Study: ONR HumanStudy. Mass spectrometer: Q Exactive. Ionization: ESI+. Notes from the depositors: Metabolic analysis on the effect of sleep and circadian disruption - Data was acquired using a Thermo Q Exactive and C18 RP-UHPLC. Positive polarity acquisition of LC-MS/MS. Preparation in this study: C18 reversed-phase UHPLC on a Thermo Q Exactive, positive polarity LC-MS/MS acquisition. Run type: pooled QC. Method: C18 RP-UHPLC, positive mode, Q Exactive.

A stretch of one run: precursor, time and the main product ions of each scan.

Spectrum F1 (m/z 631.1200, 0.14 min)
MZ 67.0548; ab 6
MZ 133.1264; ab 5
MZ 485.3126; ab 35
MZ 486.3132; ab 7
MZ 598.5985; ab 5
MZ 610.6402; ab 5
MZ 612.6135; ab 7
MZ 631.1119; ab 100

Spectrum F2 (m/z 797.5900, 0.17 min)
MZ 86.0964; ab 17
MZ 124.9998; ab 4
MZ 146.9818; ab 11
MZ 184.0733; ab 100
MZ 185.0769; ab 6

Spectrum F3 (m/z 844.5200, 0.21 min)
MZ 86.0964; ab 53
MZ 95.0860; ab 4
MZ 146.9817; ab 44
MZ 162.9555; ab 26
MZ 184.0733; ab 100
MZ 185.0786; ab 3

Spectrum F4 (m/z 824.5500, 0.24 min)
MZ 86.0964; ab 32
MZ 125.0014; ab 4
MZ 146.9818; ab 14
MZ 162.9553; ab 10
MZ 184.0733; ab 100
MZ 185.0793; ab 5

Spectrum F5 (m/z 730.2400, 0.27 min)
MZ 86.0964; ab 3
MZ 181.0710; ab 4
MZ 184.0733; ab 29
MZ 237.0789; ab 100
MZ 238.0797; ab 19
MZ 239.0755; ab 5
MZ 311.0969; ab 4

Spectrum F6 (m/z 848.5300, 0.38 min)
MZ 81.0703; ab 3
MZ 86.0964; ab 50
MZ 146.9818; ab 80
MZ 184.0733; ab 100
MZ 780.5634; ab 3

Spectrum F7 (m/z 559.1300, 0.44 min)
MZ 72.9704; ab 1
MZ 79.8996; ab 1
MZ 91.0572; ab 7
MZ 93.0547; ab 2
MZ 107.9521; ab 1
MZ 223.0667; ab 1
MZ 225.0442; ab 1
MZ 225.0652; ab 4
MZ 227.0423; ab 2
MZ 289.0060; ab 1
MZ 301.0620; ab 2
MZ 305.9557; ab 1
MZ 357.0723; ab 3
MZ 358.0729; ab 1
MZ 359.0735; ab 4
MZ 360.0706; ab 1
MZ 374.1039; ab 1
MZ 375.1012; ab 1
MZ 537.6900; ab 1
MZ 559.1303; ab 100

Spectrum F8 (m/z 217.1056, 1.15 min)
MZ 73.0291; ab 5
MZ 87.0447; ab 6
MZ 88.9692; ab 7
MZ 90.9484; ab 8
MZ 128.9508; ab 25
MZ 146.9614; ab 15
MZ 154.9435; ab 6
MZ 155.0727; ab 6
MZ 158.0829; ab 7
MZ 172.9539; ab 13
MZ 176.9335; ab 5
MZ 176.9718; ab 70
MZ 177.9700; ab 14
MZ 193.9504; ab 8
MZ 194.9436; ab 100
MZ 194.9854; ab 28
MZ 195.9435; ab 10
MZ 195.9807; ab 7
MZ 198.1152; ab 8
MZ 200.1282; ab 99
MZ 212.9568; ab 7
MZ 217.1077; ab 24

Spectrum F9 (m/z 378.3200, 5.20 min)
MZ 57.0707; ab 4
MZ 60.0814; ab 3
MZ 71.0862; ab 3
MZ 82.0658; ab 4
MZ 86.0964; ab 15
MZ 95.0860; ab 3
MZ 125.0014; ab 6
MZ 184.0732; ab 100
MZ 236.2368; ab 22
MZ 250.2562; ab 5
MZ 262.2523; ab 12
MZ 264.2681; ab 16

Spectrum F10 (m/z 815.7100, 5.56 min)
MZ 86.0964; ab 11
MZ 124.9998; ab 4
MZ 184.0733; ab 100
MZ 185.0768; ab 11
MZ 186.0804; ab 4

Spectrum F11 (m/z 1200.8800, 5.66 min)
MZ 86.0963; ab 23
MZ 95.0863; ab 3
MZ 125.0011; ab 4
MZ 146.9816; ab 27
MZ 184.0732; ab 100
MZ 185.0770; ab 6

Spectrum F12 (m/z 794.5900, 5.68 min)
MZ 86.0963; ab 17
MZ 124.9998; ab 5
MZ 146.9817; ab 13
MZ 184.0732; ab 100
MZ 185.0768; ab 4

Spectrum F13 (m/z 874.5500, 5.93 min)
MZ 57.0706; ab 4
MZ 79.0962; ab 3
MZ 86.0964; ab 44
MZ 91.8817; ab 3
MZ 95.0864; ab 5
MZ 146.9819; ab 72
MZ 184.0733; ab 100
MZ 383.0789; ab 4
MZ 401.0926; ab 4
MZ 464.1126; ab 3
MZ 569.5729; ab 4

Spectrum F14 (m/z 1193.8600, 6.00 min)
MZ 67.0548; ab 5
MZ 69.0705; ab 4
MZ 71.0735; ab 3
MZ 86.0963; ab 58
MZ 95.0863; ab 4
MZ 146.9818; ab 100
MZ 184.0734; ab 64
MZ 558.2366; ab 3
MZ 597.4969; ab 10
MZ 1188.2400; ab 3

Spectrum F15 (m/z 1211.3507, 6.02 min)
MZ 57.0705; ab 5
MZ 67.0548; ab 4
MZ 81.0705; ab 4
MZ 86.0963; ab 71
MZ 91.0547; ab 4
MZ 95.0860; ab 4
MZ 146.9816; ab 100
MZ 154.0959; ab 4
MZ 184.0733; ab 50
MZ 740.7272; ab 3
MZ 1207.0435; ab 3

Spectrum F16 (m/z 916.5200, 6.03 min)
MZ 57.0705; ab 5
MZ 67.0614; ab 3
MZ 86.0964; ab 50
MZ 95.0863; ab 4
MZ 146.9818; ab 100
MZ 176.1089; ab 4
MZ 184.0746; ab 12
MZ 187.8118; ab 4
MZ 444.8931; ab 4
MZ 539.5292; ab 4
MZ 597.4958; ab 17
MZ 598.4918; ab 5
MZ 780.5550; ab 10

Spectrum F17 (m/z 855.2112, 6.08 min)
MZ 52.0352; ab 3
MZ 67.0549; ab 4
MZ 73.0473; ab 9
MZ 74.0004; ab 4
MZ 86.0964; ab 56
MZ 91.0575; ab 32
MZ 93.0548; ab 4
MZ 95.9541; ab 4
MZ 146.9817; ab 100
MZ 160.1155; ab 4
MZ 167.0570; ab 6
MZ 184.0734; ab 54
MZ 227.0439; ab 4
MZ 287.0090; ab 8
MZ 301.0621; ab 8
MZ 357.0714; ab 14
MZ 359.0686; ab 9
MZ 361.0304; ab 7
MZ 673.5172; ab 29

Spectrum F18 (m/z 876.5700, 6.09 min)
MZ 86.0964; ab 18
MZ 125.0012; ab 5
MZ 146.9818; ab 33
MZ 184.0732; ab 100
MZ 185.0777; ab 5
MZ 625.5244; ab 5

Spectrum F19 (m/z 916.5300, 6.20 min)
MZ 81.0702; ab 3
MZ 86.0964; ab 45
MZ 95.0862; ab 5
MZ 146.9817; ab 100
MZ 184.0756; ab 9
MZ 597.4969; ab 11
MZ 598.4971; ab 4
MZ 780.5646; ab 4

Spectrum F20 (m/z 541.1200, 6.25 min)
MZ 73.0470; ab 4
MZ 91.0573; ab 11
MZ 93.0542; ab 5
MZ 149.0447; ab 4
MZ 151.0435; ab 3
MZ 167.0552; ab 13
MZ 168.0580; ab 7
MZ 169.0546; ab 11
MZ 240.0950; ab 2
MZ 241.0918; ab 3
MZ 283.0533; ab 3
MZ 299.0602; ab 8
MZ 300.0611; ab 10
MZ 301.0580; ab 33
MZ 302.0586; ab 21
MZ 303.0558; ab 21
MZ 304.0620; ab 5
MZ 346.9745; ab 3
MZ 347.9738; ab 3
MZ 348.9719; ab 4
MZ 361.0262; ab 2
MZ 362.0261; ab 2
MZ 363.0249; ab 3
MZ 418.0384; ab 2
MZ 419.0313; ab 5
MZ 420.0334; ab 2
MZ 447.3460; ab 2
MZ 541.1208; ab 100

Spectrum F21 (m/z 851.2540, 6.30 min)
MZ 73.0470; ab 14
MZ 86.0964; ab 28
MZ 91.0573; ab 48
MZ 146.9816; ab 43
MZ 149.0461; ab 3
MZ 167.0576; ab 11
MZ 184.0732; ab 100
MZ 185.0777; ab 3
MZ 223.0664; ab 9
MZ 285.0085; ab 21
MZ 299.0602; ab 23
MZ 300.0659; ab 3
MZ 355.0690; ab 32
MZ 356.0692; ab 15
MZ 357.0735; ab 10
MZ 359.0355; ab 16
MZ 360.0327; ab 7
MZ 371.1062; ab 5
MZ 373.0866; ab 4
MZ 782.5643; ab 4

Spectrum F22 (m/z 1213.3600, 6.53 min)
MZ 51.0162; ab 3
MZ 75.9109; ab 4
MZ 80.0175; ab 4
MZ 86.0915; ab 6
MZ 86.0962; ab 50
MZ 146.9818; ab 100
MZ 184.0731; ab 39
MZ 415.0353; ab 6

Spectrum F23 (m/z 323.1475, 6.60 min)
MZ 57.0705; ab 4
MZ 67.9131; ab 4
MZ 69.0703; ab 5
MZ 83.0863; ab 3
MZ 87.0445; ab 7
MZ 227.1212; ab 4
MZ 251.1280; ab 6
MZ 265.2498; ab 5
MZ 315.9879; ab 4
MZ 323.1453; ab 100

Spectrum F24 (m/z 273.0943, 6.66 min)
MZ 87.0449; ab 2
MZ 90.9774; ab 2
MZ 150.1037; ab 3
MZ 184.2252; ab 2
MZ 273.0934; ab 100

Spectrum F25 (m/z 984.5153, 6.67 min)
MZ 57.0706; ab 4
MZ 86.0964; ab 34
MZ 89.9564; ab 3
MZ 95.0862; ab 4
MZ 146.9818; ab 100
MZ 306.1997; ab 3
MZ 393.4093; ab 3
MZ 541.7621; ab 3
MZ 597.4984; ab 7
MZ 598.4958; ab 5
MZ 686.7369; ab 3
MZ 721.4827; ab 4
MZ 780.5637; ab 14
MZ 849.2529; ab 4

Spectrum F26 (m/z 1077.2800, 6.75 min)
MZ 73.0477; ab 17
MZ 86.0968; ab 8
MZ 91.0572; ab 100
MZ 92.0573; ab 9
MZ 146.9833; ab 15
MZ 149.0458; ab 5
MZ 167.0552; ab 20
MZ 223.0656; ab 5
MZ 225.0451; ab 5
MZ 285.0085; ab 19
MZ 286.0143; ab 11
MZ 287.0114; ab 14
MZ 288.0101; ab 5
MZ 299.0608; ab 26
MZ 300.0608; ab 22
MZ 301.0568; ab 22
MZ 355.0686; ab 31
MZ 356.0705; ab 25
MZ 357.0672; ab 41
MZ 358.0670; ab 19
MZ 359.0334; ab 18
MZ 359.0714; ab 12
MZ 360.0343; ab 15
MZ 361.0266; ab 25
MZ 362.0324; ab 13
MZ 363.0303; ab 6
MZ 373.1029; ab 12
MZ 431.0954; ab 6

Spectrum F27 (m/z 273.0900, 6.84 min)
MZ 87.0445; ab 2
MZ 147.0605; ab 1
MZ 150.1045; ab 2
MZ 208.2549; ab 2
MZ 230.9389; ab 2
MZ 240.7305; ab 1
MZ 273.0936; ab 100

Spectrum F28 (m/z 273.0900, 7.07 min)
MZ 87.0451; ab 1
MZ 121.0667; ab 2
MZ 273.0937; ab 100

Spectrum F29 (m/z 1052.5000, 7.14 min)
MZ 81.0704; ab 5
MZ 86.0972; ab 39
MZ 95.0861; ab 4
MZ 146.9817; ab 100
MZ 360.9298; ab 3
MZ 398.9193; ab 4
MZ 597.4926; ab 14
MZ 673.7094; ab 3
MZ 780.5593; ab 6

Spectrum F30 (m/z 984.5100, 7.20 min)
MZ 57.0706; ab 3
MZ 59.0498; ab 4
MZ 67.0547; ab 3
MZ 81.0702; ab 5
MZ 86.0964; ab 38
MZ 87.0446; ab 5
MZ 146.9818; ab 100
MZ 576.5202; ab 3
MZ 597.4848; ab 16
MZ 598.5018; ab 10
MZ 599.5021; ab 3
MZ 721.4861; ab 4
MZ 780.5636; ab 11
